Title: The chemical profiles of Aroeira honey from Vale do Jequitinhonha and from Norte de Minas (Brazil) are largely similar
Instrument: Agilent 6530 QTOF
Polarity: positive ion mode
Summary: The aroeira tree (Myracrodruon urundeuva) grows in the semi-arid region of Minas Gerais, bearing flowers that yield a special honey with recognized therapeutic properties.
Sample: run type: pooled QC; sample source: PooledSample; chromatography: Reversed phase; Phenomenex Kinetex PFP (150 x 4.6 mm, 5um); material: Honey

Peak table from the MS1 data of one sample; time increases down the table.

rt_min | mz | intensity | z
4.37 | 152.903 | 2.4e3 | -
4.37 | 180.976 | 1.1e3 | -
4.40 | 122.969 | 1.4e3 | -
4.41 | 120.954 | 2.5e3 | -
4.42 | 216.123 | 1.1e3 | -
4.43 | 104.008 | 1.1e3 | -
4.43 | 175.919 | 1.1e3 | -
4.43 | 419.317 | 1.1e3 | 1
4.43 | 122.097 | 2.6e3 | -
4.44 | 193.931 | 1.1e3 | -
4.45 | 121.029 | 2.3e3 | -
4.45 | 273.096 | 2.0e3 | -
4.45 | 122.054 | 1.2e3 | -
4.46 | 308.114 | 1.2e3 | -
4.47 | 126.056 | 1.3e3 | -
4.48 | 104.108 | 1.0e3 | -
4.48 | 174.992 | 1.2e3 | -
4.49 | 407.116 | 1.2e3 | -
4.49 | 198.930 | 1.0e3 | -
4.52 | 132.102 | 2.6e3 | -
4.52 | 114.066 | 1.0e3 | -
4.53 | 116.931 | 1.8e3 | -
4.53 | 152.980 | 1.2e3 | -
4.54 | 265.024 | 1.6e3 | -
4.55 | 219.048 | 1.3e3 | -
4.57 | 152.983 | 1.2e3 | -
4.58 | 149.058 | 1.6e3 | -
4.59 | 414.274 | 1.1e3 | -
4.59 | 414.270 | 1.3e3 | -
4.59 | 137.964 | 1.3e3 | -
4.59 | 316.994 | 1.3e3 | -
4.60 | 141.959 | 1.5e3 | -
4.61 | 109.103 | 1.2e3 | -
4.61 | 141.003 | 1.1e3 | -
4.61 | 234.148 | 1.0e3 | -
4.62 | 229.156 | 3.8e3 | -
4.63 | 393.298 | 1.1e3 | -
4.64 | 111.045 | 1.3e3 | -
4.65 | 152.982 | 1.4e3 | -
4.65 | 119.034 | 1.4e3 | -
4.65 | 127.073 | 1.3e3 | -
4.66 | 269.106 | 2.4e3 | -
4.66 | 161.062 | 1.8e3 | -
4.66 | 142.944 | 1.2e3 | -
4.67 | 244.942 | 2.0e3 | -
4.68 | 279.160 | 1.6e3 | -
4.68 | 366.114 | 1.3e3 | -
4.69 | 140.957 | 1.9e3 | -
4.69 | 240.945 | 1.9e3 | -
4.69 | 122.967 | 1.6e3 | -
4.70 | 170.997 | 1.1e3 | -
4.70 | 198.931 | 1.1e3 | -
4.70 | 111.043 | 1.1e3 | -
4.71 | 102.945 | 1.0e3 | -
4.75 | 148.076 | 1.1e3 | -
4.75 | 149.066 | 1.3e3 | -
4.75 | 194.081 | 1.1e3 | -
4.76 | 278.151 | 1.1e3 | -
4.79 | 161.066 | 1.5e3 | -
4.79 | 346.140 | 1.3e3 | -
4.79 | 329.172 | 1.1e3 | -
4.80 | 161.063 | 1.4e3 | -
4.81 | 275.112 | 1.1e3 | -
4.82 | 142.124 | 1.3e3 | -
4.83 | 170.995 | 1.5e3 | -
4.84 | 144.102 | 1.7e3 | -
4.84 | 102.945 | 1.0e3 | -
4.84 | 382.147 | 1.0e3 | -
4.85 | 308.114 | 4.6e3 | 1
4.86 | 114.066 | 1.4e3 | -
4.86 | 237.088 | 3.6e3 | -
4.86 | 280.118 | 2.9e3 | -
4.86 | 219.078 | 1.5e3 | -
4.86 | 148.041 | 1.3e3 | -
4.86 | 193.931 | 1.1e3 | -
4.87 | 128.049 | 1.7e3 | -
4.88 | 141.003 | 1.3e3 | -
4.89 | 298.129 | 1.7e3 | -
4.90 | 192.108 | 1.1e3 | -
4.91 | 329.172 | 1.2e3 | -
4.91 | 141.959 | 1.3e3 | -
4.91 | 441.797 | 1.3e3 | -
4.92 | 132.102 | 3.6e3 | -
4.93 | 149.059 | 1.5e3 | -
4.93 | 393.297 | 1.2e3 | -
4.95 | 300.145 | 2.9e3 | -
4.95 | 128.071 | 1.8e3 | -
4.95 | 207.032 | 1.2e3 | -
4.96 | 138.963 | 2.1e3 | -
4.96 | 148.080 | 1.1e3 | -
4.97 | 311.115 | 1.4e3 | -
4.98 | 109.065 | 2.6e3 | -
4.99 | 120.053 | 3.8e3 | -
4.99 | 298.132 | 1.3e3 | -
4.99 | 216.122 | 1.2e3 | -
4.99 | 108.081 | 1.2e3 | -
5.00 | 366.116 | 3.8e3 | -
5.00 | 361.109 | 1.2e3 | -
5.00 | 114.950 | 1.0e3 | -
5.00 | 104.107 | 1.0e3 | -
5.01 | 103.054 | 2.1e3 | -
5.01 | 220.029 | 1.8e3 | -
5.02 | 137.060 | 4.3e3 | -
5.02 | 118.065 | 3.2e3 | -
5.02 | 107.049 | 3.1e3 | -
5.02 | 365.107 | 2.7e3 | -
5.02 | 282.134 | 3.7e3 | -
5.02 | 166.058 | 3.6e3 | 1
5.02 | 226.047 | 1.3e3 | -
5.03 | 204.062 | 1.4e3 | -
5.03 | 122.024 | 1.3e3 | -
5.04 | 300.144 | 2.6e3 | -
5.04 | 276.194 | 2.1e3 | -
5.05 | 143.034 | 1.9e3 | -
5.06 | 109.942 | 1.9e3 | -
5.07 | 121.029 | 3.6e3 | -
5.07 | 161.063 | 3.1e3 | -
5.07 | 329.173 | 2.9e3 | -
5.07 | 122.096 | 2.8e3 | -
5.07 | 315.158 | 2.5e3 | -
5.07 | 579.297 | 1.7e3 | -
5.07 | 255.269 | 1.2e3 | -
5.07 | 297.241 | 3.5e3 | 1
5.07 | 232.153 | 2.6e3 | -
5.07 | 393.298 | 2.3e3 | -
5.07 | 141.002 | 1.4e3 | -
5.07 | 245.078 | 1.4e3 | -
5.07 | 179.074 | 1.1e3 | -
5.08 | 279.160 | 2.1e3 | -
5.08 | 382.149 | 1.1e3 | -
5.08 | 943.991 | 1.1e3 | -
5.08 | 353.302 | 1.0e3 | -
5.09 | 275.111 | 4.2e3 | -
5.09 | 316.137 | 2.6e3 | -
5.09 | 140.957 | 1.8e3 | -
5.09 | 273.184 | 1.5e3 | -
5.09 | 175.920 | 1.4e3 | -
5.09 | 441.802 | 1.3e3 | 1
5.09 | 441.297 | 1.3e3 | -
5.10 | 219.047 | 1.1e3 | -
5.10 | 135.079 | 1.0e3 | -
5.11 | 273.095 | 3.2e3 | -
5.11 | 234.150 | 1.3e3 | -
5.12 | 229.155 | 4.2e3 | -
5.12 | 116.931 | 1.2e3 | -
5.13 | 248.150 | 2.9e3 | 1
5.13 | 391.285 | 2.4e3 | -
5.13 | 278.150 | 1.9e3 | -
5.13 | 111.046 | 1.1e3 | -
5.15 | 170.997 | 1.1e3 | -
5.16 | 109.944 | 2.3e3 | -
5.16 | 125.927 | 1.2e3 | -
5.16 | 303.144 | 1.2e3 | -
5.16 | 111.044 | 1.2e3 | -
5.17 | 295.158 | 2.8e3 | -
5.18 | 167.033 | 1.7e3 | -
5.18 | 303.149 | 1.5e3 | -
5.18 | 105.034 | 1.1e3 | -
5.19 | 109.101 | 1.2e3 | -
5.21 | 244.940 | 1.7e3 | -
5.21 | 924.015 | 1.0e3 | -
5.22 | 161.062 | 2.8e3 | -
5.22 | 189.068 | 1.1e3 | -
5.23 | 189.065 | 1.8e3 | -
5.23 | 507.190 | 1.5e3 | -
5.23 | 265.023 | 1.4e3 | -
5.23 | 179.069 | 1.2e3 | -
5.23 | 309.122 | 1.0e3 | -
5.24 | 414.270 | 1.8e3 | -
5.24 | 116.931 | 1.6e3 | -
5.24 | 279.159 | 1.6e3 | -
5.24 | 125.024 | 1.2e3 | -
5.24 | 273.184 | 1.2e3 | -
5.25 | 133.066 | 1.1e3 | -
5.26 | 506.188 | 4.0e3 | -
5.26 | 295.160 | 3.2e3 | -
5.26 | 244.943 | 1.8e3 | -
5.26 | 152.981 | 1.5e3 | -
5.26 | 286.092 | 1.1e3 | -
5.27 | 137.964 | 1.1e3 | -
5.28 | 232.134 | 3.1e3 | -
5.28 | 287.110 | 2.4e3 | -
5.28 | 278.146 | 1.2e3 | -
5.28 | 134.943 | 1.1e3 | -
5.29 | 316.140 | 1.8e3 | -
5.29 | 126.950 | 1.0e3 | -
5.29 | 296.114 | 1.4e3 | -
5.29 | 134.895 | 1.2e3 | -
5.29 | 311.073 | 1.1e3 | -
5.30 | 150.091 | 2.9e3 | -
5.30 | 175.086 | 2.0e3 | -
5.31 | 244.941 | 1.8e3 | -
5.31 | 203.081 | 1.7e3 | -
5.31 | 124.040 | 1.3e3 | -
5.31 | 158.060 | 1.3e3 | -
5.32 | 157.078 | 1.0e3 | -
5.33 | 170.996 | 1.6e3 | -
5.34 | 130.066 | 1.9e3 | -
5.34 | 100.933 | 1.8e3 | -
5.34 | 132.045 | 1.2e3 | -
5.35 | 241.155 | 3.2e3 | -
5.36 | 240.943 | 2.6e3 | -
5.36 | 175.920 | 1.2e3 | -
5.37 | 131.930 | 4.3e3 | -
5.37 | 248.149 | 1.5e3 | -
5.37 | 234.151 | 1.4e3 | -
5.39 | 138.055 | 1.1e3 | -
5.40 | 181.097 | 2.0e3 | -
5.41 | 120.908 | 1.6e3 | -
5.41 | 161.062 | 1.5e3 | -
5.41 | 308.116 | 1.3e3 | -
5.41 | 279.162 | 1.2e3 | -
5.42 | 237.089 | 3.8e3 | -
5.43 | 237.087 | 3.9e3 | -
5.43 | 178.098 | 1.9e3 | -
5.43 | 114.066 | 1.2e3 | -
5.43 | 170.997 | 1.0e3 | -
5.44 | 128.050 | 2.0e3 | -
5.44 | 182.998 | 1.9e3 | -
5.44 | 148.040 | 1.3e3 | -
5.44 | 316.995 | 1.2e3 | -
5.45 | 138.964 | 2.2e3 | -
5.45 | 236.151 | 1.1e3 | -
5.46 | 259.070 | 1.2e3 | -
5.46 | 118.065 | 1.2e3 | -
5.47 | 141.004 | 1.4e3 | -
5.47 | 145.049 | 1.3e3 | -
5.48 | 441.301 | 1.2e3 | -
5.48 | 331.100 | 1.2e3 | -
5.49 | 121.029 | 2.1e3 | -
5.49 | 174.992 | 1.3e3 | -
5.50 | 312.146 | 2.0e3 | -
5.50 | 194.080 | 1.1e3 | -
5.50 | 113.023 | 1.1e3 | -
5.50 | 301.190 | 1.1e3 | -
5.51 | 112.956 | 1.7e3 | -
5.51 | 340.139 | 1.5e3 | -
5.51 | 106.972 | 1.1e3 | -
5.52 | 456.207 | 3.1e3 | 1
5.52 | 102.128 | 2.4e3 | -
5.53 | 438.199 | 1.6e3 | -
5.53 | 365.133 | 1.4e3 | -
5.53 | 219.048 | 1.1e3 | -
5.53 | 198.933 | 1.0e3 | -
5.54 | 299.113 | 1.2e3 | -
5.55 | 149.058 | 1.6e3 | -
5.55 | 291.069 | 1.2e3 | -
5.56 | 221.092 | 1.6e3 | -
5.56 | 175.084 | 1.3e3 | -
5.56 | 203.081 | 1.2e3 | -
5.56 | 306.134 | 4.1e3 | -
5.56 | 412.217 | 2.9e3 | -
5.56 | 263.104 | 1.4e3 | -
5.56 | 178.085 | 1.3e3 | -
5.56 | 306.080 | 1.2e3 | -
5.56 | 122.056 | 1.2e3 | -
5.56 | 405.127 | 1.1e3 | -
5.56 | 167.033 | 1.1e3 | -
5.57 | 116.931 | 1.7e3 | -
5.57 | 141.000 | 1.1e3 | -
5.58 | 138.055 | 1.3e3 | -
5.58 | 385.152 | 1.0e3 | -
5.59 | 116.070 | 1.1e3 | -
5.61 | 289.090 | 4.4e3 | -
5.61 | 320.122 | 1.9e3 | -
5.61 | 162.103 | 4.7e3 | -
5.62 | 100.957 | 1.7e3 | -
5.62 | 170.080 | 1.5e3 | -
5.63 | 206.092 | 1.2e3 | -
5.64 | 103.055 | 2.1e3 | -
5.64 | 144.065 | 1.6e3 | -
5.65 | 252.125 | 1.7e3 | -
5.65 | 154.977 | 1.2e3 | -
5.66 | 118.066 | 1.7e3 | -
5.66 | 180.102 | 1.2e3 | -
5.67 | 234.153 | 1.5e3 | -
5.67 | 137.964 | 1.3e3 | -
5.67 | 133.928 | 1.8e3 | -
5.67 | 229.059 | 1.8e3 | -
5.67 | 109.944 | 1.1e3 | -
5.67 | 152.061 | 1.1e3 | -
5.69 | 122.967 | 2.0e3 | -
5.69 | 194.118 | 1.8e3 | -
5.69 | 339.154 | 1.3e3 | -
5.69 | 340.140 | 1.3e3 | -
5.70 | 320.113 | 2.2e3 | 1
5.70 | 353.303 | 1.2e3 | -
5.70 | 234.148 | 1.1e3 | -
5.71 | 100.958 | 1.7e3 | -
5.72 | 231.078 | 1.8e3 | -
5.72 | 170.995 | 1.4e3 | -
5.72 | 130.065 | 1.7e3 | -
5.72 | 365.105 | 1.3e3 | -
5.72 | 313.089 | 1.3e3 | -
5.72 | 122.054 | 1.1e3 | -
5.72 | 107.071 | 1.1e3 | -
5.73 | 126.968 | 1.1e3 | -
5.74 | 231.076 | 2.7e3 | -
5.75 | 141.004 | 1.4e3 | -
5.76 | 478.390 | 2.8e3 | 1
5.76 | 315.155 | 1.1e3 | -
5.76 | 152.057 | 1.0e3 | -
5.77 | 157.075 | 1.1e3 | -
5.78 | 241.944 | 2.2e3 | -
5.79 | 270.134 | 1.9e3 | -
5.79 | 152.982 | 1.8e3 | -
5.80 | 140.955 | 1.8e3 | -
5.80 | 252.122 | 1.3e3 | -
5.81 | 393.295 | 1.1e3 | -
5.82 | 110.067 | 1.3e3 | -
5.83 | 133.065 | 1.0e3 | -
5.83 | 241.108 | 1.3e3 | -
5.83 | 299.115 | 1.2e3 | -
5.84 | 254.139 | 1.1e3 | -
5.85 | 290.113 | 1.5e3 | -
5.85 | 161.060 | 1.4e3 | -
5.86 | 120.082 | 1.4e3 | -
5.86 | 105.036 | 1.1e3 | -
5.88 | 297.241 | 1.2e3 | -
5.88 | 250.220 | 1.0e3 | -
5.88 | 154.975 | 1.2e3 | -
5.89 | 322.129 | 3.3e3 | -
5.89 | 303.147 | 1.0e3 | -
5.91 | 365.105 | 1.4e3 | -
5.91 | 167.034 | 1.3e3 | -
5.92 | 543.183 | 1.8e3 | -
5.92 | 263.094 | 1.7e3 | -
5.93 | 339.156 | 2.4e3 | -
5.93 | 114.948 | 1.3e3 | -
5.94 | 105.033 | 1.2e3 | -
5.94 | 399.137 | 1.1e3 | -
5.94 | 338.197 | 1.0e3 | -
5.95 | 252.125 | 1.2e3 | -
5.96 | 383.144 | 3.5e3 | 1
5.96 | 165.055 | 1.8e3 | -
5.96 | 265.022 | 1.7e3 | -
5.96 | 130.065 | 1.4e3 | -
5.96 | 214.144 | 1.3e3 | -
5.96 | 180.101 | 1.2e3 | -
5.96 | 351.119 | 1.1e3 | -
5.97 | 165.053 | 1.9e3 | -
5.97 | 100.956 | 1.9e3 | -
5.97 | 111.044 | 1.8e3 | -
5.97 | 353.169 | 1.2e3 | -
5.97 | 236.152 | 1.1e3 | -
5.98 | 224.128 | 4.1e3 | 1
5.98 | 109.944 | 1.2e3 | -
5.98 | 123.046 | 1.1e3 | -
5.99 | 178.121 | 1.0e3 | -
5.99 | 340.140 | 1.1e3 | -
6.00 | 176.092 | 1.4e3 | -
6.01 | 112.956 | 1.9e3 | -
6.01 | 313.088 | 1.8e3 | -
6.02 | 124.040 | 1.5e3 | -
6.02 | 141.002 | 1.5e3 | -
6.02 | 140.959 | 1.3e3 | -
6.02 | 338.123 | 1.1e3 | -
6.04 | 313.091 | 2.1e3 | -
6.05 | 266.103 | 1.9e3 | -
6.05 | 141.960 | 1.1e3 | -
6.05 | 126.948 | 1.1e3 | -
6.06 | 441.802 | 1.5e3 | -
6.07 | 128.951 | 3.5e3 | -
6.08 | 229.156 | 1.3e3 | -
6.08 | 126.968 | 1.2e3 | -
6.08 | 315.158 | 1.0e3 | -
6.09 | 121.029 | 2.8e3 | -
6.09 | 297.239 | 1.5e3 | -
6.09 | 252.124 | 1.3e3 | -
6.09 | 329.169 | 1.1e3 | -
6.10 | 511.193 | 3.2e3 | 1
6.11 | 119.060 | 1.1e3 | -
6.12 | 310.132 | 1.2e3 | -
6.12 | 207.033 | 1.1e3 | -
6.13 | 133.928 | 2.1e3 | -
6.13 | 308.113 | 1.8e3 | -
6.14 | 234.154 | 1.5e3 | -
6.14 | 146.060 | 1.1e3 | -
6.16 | 136.062 | 1.7e3 | -
6.16 | 324.144 | 1.3e3 | -
6.17 | 490.193 | 3.4e3 | -
6.17 | 180.101 | 1.9e3 | -
6.17 | 282.119 | 1.9e3 | -
6.18 | 311.075 | 3.7e3 | -
6.18 | 214.144 | 1.5e3 | -
6.18 | 265.024 | 1.5e3 | -
6.18 | 150.078 | 1.4e3 | -
6.18 | 114.948 | 1.1e3 | -
6.18 | 109.944 | 1.1e3 | -
6.19 | 311.073 | 3.9e3 | -
6.19 | 365.133 | 2.3e3 | -
6.20 | 347.125 | 1.2e3 | -
6.21 | 135.044 | 1.9e3 | -
6.21 | 109.028 | 1.3e3 | -
6.21 | 437.164 | 1.3e3 | -
6.21 | 318.154 | 1.0e3 | -
6.22 | 173.071 | 3.9e3 | -
6.22 | 216.977 | 1.1e3 | -
6.22 | 339.154 | 1.1e3 | -
6.23 | 194.118 | 2.7e3 | -
